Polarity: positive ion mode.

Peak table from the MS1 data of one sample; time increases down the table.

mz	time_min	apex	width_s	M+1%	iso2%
542.444	15.45	1.3e2	7	-	-
565.537	15.45	1.1e2	5	-	-
662.635	15.45	8.3e1	9	-	-
474.395	15.45	6.0e1	9	-	-
613.531	15.45	5.7e1	3	-	-
533.350	15.45	4.2e1	3	-	-
457.335	15.45	4.1e1	6	-	-
597.480	15.45	3.8e1	5	-	-
568.559	15.46	1.2e2	15	45	-
642.548	15.46	8.7e1	2	-	-
471.460	15.46	5.2e1	16	-	-
600.439	15.46	4.6e1	6	-	-
291.252	15.46	4.1e1	8	-	-
620.591	15.47	1.4e2	18	-	-
483.452	15.47	1.2e2	4	-	-
531.450	15.47	1.0e2	15	-	-
553.530	15.47	9.7e1	4	-	-
585.488	15.47	8.6e1	9	-	-
491.422	15.47	8.5e1	8	-	-
676.653	15.47	6.6e1	10	-	-
637.624	15.47	6.4e1	6	-	-
633.597	15.47	6.0e1	17	-	-
494.793	15.47	5.7e1	4	-	-
659.596	15.47	4.9e1	4	-	-
617.471	15.47	3.7e1	4	-	-
244.887	15.47	3.5e1	7	-	-
383.210	15.47	3.4e1	5	-	-
502.420	15.47	1.0e2	7	-	-
658.497	15.47	9.6e1	7	-	-
702.517	15.47	9.1e1	35	-	-
500.504	15.47	7.0e1	10	-	-
474.391	15.47	6.8e1	10	-	-
515.422	15.47	6.6e1	5	-	-
145.956	15.47	6.2e1	6	-	-
514.416	15.47	6.1e1	8	-	-
453.770	15.47	6.0e1	5	-	-
434.361	15.47	5.8e1	24	-	-
486.390	15.47	5.6e1	5	-	-
149.024	15.47	5.0e1	48	-	-
156.993	15.47	3.8e1	11	-	-
313.239	15.47	3.7e1	4	-	-
441.418	15.47	3.7e1	8	-	-
624.613	15.48	8.7e1	5	59	-
436.374	15.48	8.6e1	5	-	-
451.393	15.48	6.3e1	6	-	-
555.445	15.48	5.3e1	4	-	-
542.542	15.48	5.3e1	4	-	-
665.647	15.48	4.8e1	5	-	-
716.529	15.48	4.3e1	7	-	-
444.335	15.48	4.1e1	12	-	-
680.584	15.48	4.0e1	4	-	-
700.643	15.48	4.0e1	3	-	-
470.458	15.49	1.4e2	29	-	-
186.979	15.49	1.4e2	4	-	-
511.490	15.49	1.3e2	28	-	-
571.467	15.49	9.9e1	13	-	-
271.272	15.49	9.8e1	9	-	-
543.437	15.49	7.7e1	4	-	-
462.399	15.49	7.2e1	5	-	-
674.628	15.49	6.5e1	5	-	-
379.299	15.49	6.2e1	3	-	-
583.586	15.49	5.6e1	5	-	-
670.599	15.49	5.5e1	6	-	-
660.486	15.49	3.9e1	4	-	-
351.262	15.49	3.6e1	5	-	-
559.485	15.50	9.3e1	25	-	-
469.443	15.50	8.8e1	15	-	-
447.349	15.50	7.8e1	7	-	-
499.483	15.50	7.7e1	3	-	-
380.326	15.50	6.5e1	17	-	-
658.616	15.50	6.4e1	3	-	-
486.490	15.50	5.6e1	5	-	-
172.988	15.50	3.4e1	19	-	-
634.604	15.51	1.2e2	20	-	-
581.560	15.51	8.9e1	8	-	-
603.554	15.51	7.7e1	5	-	-
629.558	15.51	7.5e1	5	-	-
698.604	15.51	6.8e1	4	-	-
439.388	15.51	6.3e1	9	-	-
704.665	15.51	5.3e1	7	-	-
409.352	15.51	4.6e1	12	-	-
519.459	15.52	1.2e2	14	-	-
688.641	15.52	6.9e1	23	-	-
489.330	15.52	5.5e1	4	-	-
643.569	15.52	4.9e1	7	-	-
354.280	15.52	3.4e1	4	-	-
117.963	15.52	3.3e1	2	-	-
586.509	15.53	1.4e2	16	-	-
547.482	15.53	1.3e2	7	-	-
541.548	15.53	6.0e1	3	-	-
692.678	15.53	4.6e1	6	-	-
291.247	15.53	4.3e1	10	-	-
407.332	15.53	4.3e1	9	-	-
672.519	15.53	4.2e1	3	-	-
740.649	15.53	3.9e1	6	-	-
256.912	15.53	3.9e1	5	-	-
685.605	15.53	3.8e1	7	-	-
384.348	15.53	3.4e1	4	-	-
600.530	15.53	1.4e2	4	-	-
527.424	15.53	7.2e1	11	-	-
617.565	15.53	6.4e1	3	-	-
357.258	15.53	5.8e1	25	-	-
696.612	15.53	5.3e1	3	-	-
419.328	15.53	4.4e1	4	-	-
556.576	15.53	3.3e1	4	-	-
512.400	15.54	1.0e2	11	-	-
591.550	15.54	9.9e1	8	-	-
527.524	15.54	9.6e1	12	-	-
626.541	15.54	6.9e1	3	-	-
486.397	15.54	5.8e1	4	-	-
528.539	15.54	5.5e1	3	-	-
349.274	15.54	5.4e1	7	-	-
625.523	15.54	5.1e1	5	-	-
790.569	15.54	4.8e1	6	-	-
412.380	15.54	4.8e1	9	-	-
165.989	15.54	4.3e1	7	-	-
429.304	15.54	4.3e1	5	-	-
499.384	15.55	6.4e1	21	-	-
582.478	15.55	6.3e1	7	-	-
663.641	15.55	5.5e1	11	-	-
688.659	15.55	5.1e1	6	-	-
542.550	15.55	4.4e1	5	-	-
415.300	15.55	4.1e1	4	-	-
158.965	15.55	3.9e1	11	-	-
453.769	15.55	3.8e1	12	-	-
352.287	15.55	3.7e1	7	-	-
467.428	15.56	7.5e1	2	-	-
448.375	15.56	6.6e1	10	-	-
664.653	15.56	6.5e1	9	-	-
611.611	15.56	5.9e1	9	-	-
515.407	15.56	5.8e1	11	-	-
420.352	15.56	4.9e1	2	-	-
428.409	15.56	4.6e1	7	-	-
458.451	15.56	3.7e1	4	-	-
565.530	15.57	1.4e2	11	-	-
622.602	15.57	1.4e2	18	-	-
533.472	15.57	1.3e2	35	-	-
581.555	15.57	1.1e2	3	-	-
453.407	15.57	7.9e1	5	-	-
609.590	15.57	7.5e1	14	-	-
637.613	15.57	6.4e1	4	-	-
583.573	15.57	6.2e1	2	-	-
501.397	15.57	5.9e1	8	-	-
351.272	15.57	4.0e1	8	-	-
457.448	15.57	3.9e1	19	-	-
716.660	15.57	3.8e1	4	-	-
706.697	15.57	3.7e1	7	-	-
694.592	15.57	3.5e1	6	-	-
365.285	15.57	3.5e1	4	-	-
791.551	15.57	3.2e1	4	-	-
557.459	15.58	8.0e1	4	-	-
455.425	15.58	6.5e1	4	-	-
659.492	15.58	5.9e1	6	-	-
245.877	15.58	5.4e1	6	-	-
286.903	15.58	5.2e1	10	-	-
710.613	15.58	4.4e1	5	-	-
471.347	15.58	4.4e1	7	-	-
241.883	15.58	3.8e1	14	-	-
414.394	15.58	3.5e1	8	-	-
556.456	15.58	1.3e2	10	-	-
612.516	15.58	1.1e2	3	-	-
589.532	15.58	9.5e1	7	-	-
621.590	15.58	8.6e1	14	-	-
595.582	15.58	8.1e1	4	-	-
569.567	15.58	6.5e1	4	-	-
527.414	15.58	6.0e1	5	-	-
747.537	15.58	4.9e1	7	-	-
687.631	15.58	3.7e1	3	-	-
545.469	15.59	1.1e2	36	-	-
619.572	15.59	7.6e1	5	-	-
746.549	15.59	7.5e1	12	-	-
597.601	15.59	5.8e1	3	-	-
433.337	15.59	5.6e1	9	-	-
363.281	15.59	3.7e1	6	-	-
378.303	15.59	3.3e1	4	-	-
648.623	15.60	1.1e2	6	-	-
531.453	15.60	8.7e1	4	-	-
658.604	15.60	8.5e1	4	-	-
473.356	15.60	7.9e1	3	-	-
500.497	15.60	7.1e1	5	-	-
514.421	15.60	6.8e1	7	-	-
487.374	15.60	6.8e1	10	-	-
475.385	15.60	6.6e1	5	-	-
472.466	15.60	4.5e1	6	-	-
419.319	15.60	3.8e1	6	-	-
751.497	15.60	3.6e1	4	-	-
616.566	15.61	1.3e2	5	51	-
587.513	15.61	9.0e1	7	-	-
499.494	15.61	7.7e1	7	-	-
554.437	15.61	6.5e1	8	-	-
447.356	15.61	6.4e1	8	-	-
141.959	15.61	5.7e1	4	-	-
661.625	15.61	5.4e1	3	-	-
528.544	15.61	5.3e1	3	-	-
494.798	15.61	4.6e1	6	-	-
453.780	15.61	4.2e1	4	-	-
659.617	15.61	3.9e1	4	-	-
658.489	15.62	9.8e1	6	-	-
650.636	15.62	9.1e1	3	-	-
635.609	15.62	7.5e1	16	-	-
